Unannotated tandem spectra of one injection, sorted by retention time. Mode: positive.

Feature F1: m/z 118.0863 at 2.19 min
118.0866 <100>
85.3515 <21>

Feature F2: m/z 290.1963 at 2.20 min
290.1957 <100>
274.1777 <38>
179.0692 <31>
165.0520 <33>
161.0580 <22>
145.0513 <28>
140.0684 <34>
139.0703 <25>
139.0376 <58>
132.0668 <32>
123.0464 <58>
87.0458 <20>
85.0296 <40>
83.9104 <29>

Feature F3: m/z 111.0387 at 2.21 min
109.0228 <91>
90.0066 <100>
87.0069 <68>
74.9817 <60>

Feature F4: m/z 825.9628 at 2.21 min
825.9636 <100>
761.3077 <45>
732.7994 <43>
693.9480 <45>
582.9429 <45>
487.8744 <49>
469.9945 <52>
357.9058 <53>
326.9901 <49>
312.0803 <43>
266.9220 <52>
261.9052 <50>
245.8941 <45>
200.9409 <43>

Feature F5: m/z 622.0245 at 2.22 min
622.0189 <100>
606.2043 <31>
564.7709 <40>
542.9932 <38>
513.2103 <46>
492.9503 <31>
475.9890 <34>
432.8132 <31>
419.1304 <42>
393.9969 <40>
332.9411 <40>
313.1981 <34>
309.0639 <37>
247.9220 <30>

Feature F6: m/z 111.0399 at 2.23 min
108.0226 <74>
99.0119 <100>
90.0085 <97>
83.0839 <42>

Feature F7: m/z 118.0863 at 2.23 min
118.0868 <100>
82.0110 <17>

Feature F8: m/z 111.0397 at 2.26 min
111.0392 <53>
107.5169 <43>
99.8087 <21>
99.5329 <39>
99.0098 <54>
98.5117 <100>
90.8175 <50>
87.0032 <48>

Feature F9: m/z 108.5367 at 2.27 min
100.1049 <96>
98.8972 <20>
96.1235 <23>
96.1099 <39>
90.9445 <67>
87.0050 <100>

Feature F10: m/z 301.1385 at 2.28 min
266.0880 <46>
259.2001 <61>
231.0535 <47>
217.0138 <45>
149.1345 <46>
148.1215 <48>
148.0634 <56>
147.0779 <75>
137.0581 <100>
132.9317 <50>
130.0520 <92>
129.0661 <57>
89.0604 <56>
85.0624 <50>

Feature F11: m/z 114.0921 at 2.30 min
114.0913 <100>
103.0540 <39>

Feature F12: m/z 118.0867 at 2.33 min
118.0847 <100>
113.9637 <41>

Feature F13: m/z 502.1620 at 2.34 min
502.1602 <100>
473.1372 <20>
458.8474 <18>
448.2086 <15>
419.4845 <18>
374.9567 <18>
355.1207 <21>
306.8800 <25>
299.1460 <21>
261.1240 <37>
203.1166 <18>
197.0178 <13>
177.0161 <17>
165.9204 <22>

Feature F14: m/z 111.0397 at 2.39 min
97.0280 <63>
88.0222 <100>
87.0031 <71>
79.0179 <69>

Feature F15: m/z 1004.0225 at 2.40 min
944.9644 <20>
944.0012 <100>
941.1206 <23>
880.8633 <17>
870.7444 <22>
816.8793 <36>
731.2393 <22>
658.8189 <26>
647.2112 <21>
579.7456 <17>
562.3073 <22>
519.5117 <19>
247.0619 <24>
172.9820 <27>

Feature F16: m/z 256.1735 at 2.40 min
239.1457 <86>
220.2205 <94>
197.0010 <58>
130.0435 <66>
125.0818 <41>
125.0284 <100>
121.1030 <75>

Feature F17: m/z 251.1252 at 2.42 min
236.1854 <77>
235.1112 <51>
233.1523 <76>
215.0910 <31>
139.1054 <48>
117.0982 <92>
107.0536 <100>

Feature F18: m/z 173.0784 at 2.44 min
173.0752 <100>
167.9546 <49>
157.1188 <31>
113.0255 <27>

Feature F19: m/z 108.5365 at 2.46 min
99.6539 <12>
98.9447 <15>
98.5132 <100>
97.5160 <86>
96.0085 <36>
89.5037 <32>

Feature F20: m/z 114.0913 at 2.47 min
114.0934 <100>
95.0487 <23>
94.2422 <13>
87.0532 <21>

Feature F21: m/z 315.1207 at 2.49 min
284.1752 <32>
279.1474 <46>
263.1291 <32>
238.8909 <26>
215.2486 <5>
214.1214 <56>
189.1210 <35>
150.0707 <28>
149.0600 <100>
147.0420 <32>
105.0352 <54>

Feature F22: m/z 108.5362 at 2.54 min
103.9642 <18>
98.5112 <100>
89.5050 <26>
87.0050 <25>

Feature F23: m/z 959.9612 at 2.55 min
959.9579 <100>
958.4280 <31>
958.0083 <60>
941.4806 <22>
940.9866 <29>
867.1055 <28>
798.9226 <24>
680.8130 <25>
656.9528 <21>
621.4128 <27>
358.1352 <25>
335.0955 <23>
302.1517 <32>
173.0369 <34>

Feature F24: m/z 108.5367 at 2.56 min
108.5397 <35>
100.2143 <33>
98.5116 <100>
96.0105 <32>
86.9994 <38>

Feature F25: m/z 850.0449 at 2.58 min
850.0554 <52>
847.9247 <39>
807.9948 <100>
774.0809 <28>
759.9755 <28>
758.0914 <28>
637.3671 <29>
509.9999 <29>
453.9762 <36>
367.1412 <27>
291.0426 <33>
267.9071 <33>
265.1484 <47>
209.0811 <47>

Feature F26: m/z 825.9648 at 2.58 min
825.9606 <100>
822.0039 <25>
776.9374 <22>
713.9527 <29>
696.8830 <22>
623.6500 <23>
602.9344 <18>
580.0953 <19>
446.8924 <19>
359.0652 <20>
353.9641 <19>
347.9459 <19>
245.9072 <19>
154.9981 <27>

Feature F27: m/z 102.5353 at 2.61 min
97.0281 <67>
88.0232 <100>

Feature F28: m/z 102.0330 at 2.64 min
97.0295 <100>
88.0243 <70>
79.0189 <89>

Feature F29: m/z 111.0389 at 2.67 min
100.1267 <48>
100.0332 <47>
99.0127 <100>
96.0095 <52>
87.0903 <20>
87.0013 <85>

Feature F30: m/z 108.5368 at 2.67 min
100.0134 <27>
98.5122 <100>
97.5142 <36>
96.0085 <34>
88.5209 <13>
87.0048 <45>
80.1334 <4>

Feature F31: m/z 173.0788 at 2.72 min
173.0780 <82>
155.0971 <50>
155.0709 <100>
153.0589 <45>
150.0171 <25>
134.0411 <41>
128.1058 <37>
127.0775 <39>
83.8977 <31>

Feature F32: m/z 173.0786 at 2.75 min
173.0770 <100>
129.0933 <45>
111.0812 <53>
83.0858 <41>

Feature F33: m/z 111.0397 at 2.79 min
108.0205 <46>
99.0128 <100>
98.9130 <14>
97.0300 <56>
96.0124 <59>
88.0316 <41>

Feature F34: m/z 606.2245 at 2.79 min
606.2165 <100>
579.0423 <43>
485.1338 <55>
474.9463 <38>
419.1018 <49>
390.1746 <57>
387.4150 <42>
379.9465 <40>
351.1719 <37>
341.0534 <44>
335.1464 <47>
329.1035 <39>
279.1407 <77>
250.1305 <61>

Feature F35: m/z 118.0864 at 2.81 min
118.0855 <100>
100.0253 <17>

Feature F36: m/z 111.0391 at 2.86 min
100.0313 <56>
99.0112 <100>
96.0085 <40>
88.1062 <19>
88.0185 <43>
79.0197 <43>
78.0016 <50>

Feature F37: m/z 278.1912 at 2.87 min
278.1880 <100>
262.0595 <59>
244.1676 <50>
220.9321 <58>
157.0516 <65>
149.0228 <60>
136.0810 <62>
128.0585 <58>
117.0709 <66>
98.0588 <14>

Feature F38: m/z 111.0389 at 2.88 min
100.0273 <83>
99.0475 <19>
99.0139 <100>
98.9111 <41>
97.0280 <100>
96.0086 <81>
87.0013 <26>

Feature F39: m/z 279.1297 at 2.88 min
263.1388 <67>
261.1111 <60>
235.7335 <21>
234.1317 <68>
233.1341 <71>
229.0755 <68>
207.1138 <54>
169.0611 <65>
165.1250 <71>
149.0204 <69>
141.0701 <76>
131.0521 <72>
123.1219 <100>
115.0721 <83>

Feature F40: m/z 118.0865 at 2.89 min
118.0865 <100>
80.1672 <20>

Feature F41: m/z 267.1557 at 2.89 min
250.1462 <21>
226.0885 <93>
221.0444 <86>
210.0970 <77>
128.0765 <100>
83.0839 <14>

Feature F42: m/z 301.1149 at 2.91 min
301.1110 <100>
284.0881 <30>
280.9472 <43>
268.1642 <56>
267.1527 <39>
249.1412 <31>
249.1161 <35>
247.1401 <29>
241.0990 <45>
241.0126 <42>
234.1035 <33>
231.1261 <35>
191.0341 <39>
107.0722 <46>

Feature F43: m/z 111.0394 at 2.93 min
93.0322 <100>
87.0050 <86>

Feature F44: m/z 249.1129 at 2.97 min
231.1079 <67>
209.0351 <68>
187.0735 <97>
171.0579 <100>
159.0750 <62>
131.0794 <75>
129.1293 <79>
129.0774 <89>
118.0878 <94>

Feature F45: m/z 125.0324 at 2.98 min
106.9899 <58>
95.5319 <100>
92.5210 <63>

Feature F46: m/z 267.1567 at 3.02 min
267.1549 <100>
249.1463 <10>
249.1193 <12>
247.0840 <16>
240.9078 <10>
230.9932 <9>
221.0535 <13>
208.8887 <21>
204.1067 <15>
175.0933 <18>
172.7940 <13>
167.1031 <14>
150.0269 <12>
147.1144 <10>

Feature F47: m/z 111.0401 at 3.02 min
100.0294 <58>
99.0120 <73>
96.0098 <100>

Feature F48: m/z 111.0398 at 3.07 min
100.0353 <40>
99.5309 <62>
99.5071 <48>
98.5126 <100>
96.5098 <43>
89.0211 <54>

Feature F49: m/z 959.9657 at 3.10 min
959.9775 <100>
958.0019 <63>
957.9766 <66>
942.9454 <43>
673.0085 <40>
641.1166 <52>
629.1777 <44>
623.8883 <48>
547.1565 <57>
545.9435 <38>
483.1306 <39>
393.1884 <42>
357.2142 <45>
175.0459 <38>

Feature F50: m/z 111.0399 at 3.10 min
100.0373 <100>
99.0109 <77>
97.0281 <65>
88.0216 <88>

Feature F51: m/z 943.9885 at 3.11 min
943.9910 <100>
883.0243 <10>
860.9583 <10>
857.2582 <10>
841.6495 <10>
798.0182 <10>
737.3589 <10>
709.1693 <10>
706.6780 <11>
661.2756 <11>
631.9231 <11>
547.1796 <15>
343.1050 <12>
322.9512 <10>

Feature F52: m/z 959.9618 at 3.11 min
959.9484 <100>
845.5873 <27>
844.7609 <34>
826.9100 <24>
786.0401 <26>
749.3752 <24>
702.0247 <29>
670.1748 <25>
636.9503 <25>
532.6800 <38>
501.1316 <29>
335.9111 <24>
302.9678 <27>
181.0806 <33>

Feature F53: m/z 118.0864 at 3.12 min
118.1483 <14>
118.0858 <100>
117.8589 <10>
117.0725 <22>

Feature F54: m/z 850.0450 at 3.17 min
850.0520 <32>
809.0021 <27>
808.0069 <100>
770.0042 <21>
697.0034 <19>
655.9392 <21>
650.9388 <22>
451.9494 <23>
387.0512 <21>
333.0571 <20>
300.9090 <20>
295.0206 <20>
243.9440 <19>
181.0779 <19>

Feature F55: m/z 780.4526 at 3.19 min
780.4503 <100>
743.5851 <36>
736.0477 <45>
736.0117 <35>
695.1257 <37>
693.9888 <35>
646.9583 <33>
530.9470 <35>
479.9982 <34>
471.0335 <33>
454.9719 <36>
134.9910 <47>
133.0876 <46>
115.0742 <42>

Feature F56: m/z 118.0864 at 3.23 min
118.0865 <100>
108.6018 <2>

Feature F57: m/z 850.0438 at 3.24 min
850.0521 <57>
809.0027 <20>
808.0006 <100>
742.8423 <20>
546.0684 <19>
472.9466 <21>
350.9854 <20>
347.1228 <22>
337.9397 <22>
262.8839 <23>
258.9951 <19>
257.9500 <19>
245.9351 <30>
167.1028 <25>

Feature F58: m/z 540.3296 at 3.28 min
531.8070 <48>
524.3186 <52>
523.7990 <49>
523.3000 <100>
408.1452 <51>
323.2226 <44>
291.1204 <44>
272.1503 <51>
269.1415 <40>
195.1252 <51>
170.9798 <49>
168.0344 <41>
151.0976 <44>
109.0871 <41>

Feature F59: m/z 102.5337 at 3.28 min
97.0299 <76>
93.9722 <44>
88.0250 <100>
79.0144 <50>

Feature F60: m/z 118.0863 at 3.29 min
118.0870 <100>
117.9646 <17>
116.9627 <20>

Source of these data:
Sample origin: Homo sapiens
MS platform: maXis
Study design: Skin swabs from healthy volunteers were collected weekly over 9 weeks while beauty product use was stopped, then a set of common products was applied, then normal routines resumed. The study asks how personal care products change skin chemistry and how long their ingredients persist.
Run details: material: skin swab, Armpit; time: week 0.5; clinical group: healthy; treatment: personal products before study; method: C18 positive ESI, maXis Q-TOF
Dataset: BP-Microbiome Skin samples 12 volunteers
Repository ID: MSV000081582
